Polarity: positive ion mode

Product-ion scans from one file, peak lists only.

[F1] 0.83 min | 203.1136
low [below 10%]: [84.0811, 143.0834, 150.0912, 189.0782]
high [above 40% of base peak]: [164.1069]

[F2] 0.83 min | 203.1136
low [below 10%]: [79.0216, 84.0811, 143.0833, 150.0911]
mid [10-40%]: [189.0780]
high [above 40% of base peak]: [164.1068]

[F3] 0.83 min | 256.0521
low [below 10%]: [116.9856, 150.9512]
mid [10-40%]: [79.0217, 98.9756, 134.9562, 149.9543, 151.9700, 176.9893, 177.9488, 196.9566]
high [above 40% of base peak]: [133.9593, 137.0598, 195.0000, 195.9598]

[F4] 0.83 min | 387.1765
high [above 40% of base peak]: [387.1761]

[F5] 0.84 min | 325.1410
high [above 40% of base peak]: [325.1410]

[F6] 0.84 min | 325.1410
low [below 10%]: [79.0215, 189.0779, 284.1638]
mid [10-40%]: [202.0862]
high [above 40% of base peak]: [164.1069]

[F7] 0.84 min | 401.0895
mid [10-40%]: [259.0286, 299.0342, 315.2070, 341.1057, 345.0577, 359.1962]
high [above 40% of base peak]: [298.0359, 340.1023, 401.0895]

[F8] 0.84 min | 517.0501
low [below 10%]: [299.0342]
mid [10-40%]: [186.1486, 259.0286, 341.1057, 345.0577, 402.0932, 420.0625, 423.0710, 439.0367]
high [above 40% of base peak]: [298.0359, 325.1410, 340.1023, 401.0896, 517.0505]

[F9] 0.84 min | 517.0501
low [below 10%]: [213.0076, 293.0318]
mid [10-40%]: [291.0531, 317.0332, 335.0413, 379.0336, 397.0453, 457.0471]
high [above 40% of base peak]: [439.0371]

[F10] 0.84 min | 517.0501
mid [10-40%]: [92.0274, 317.0331, 335.0430, 379.0320, 397.0437, 457.0469]
high [above 40% of base peak]: [439.0366]

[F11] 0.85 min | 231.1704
high [above 40% of base peak]: [231.1704]

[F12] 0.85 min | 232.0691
high [above 40% of base peak]: [232.0691]
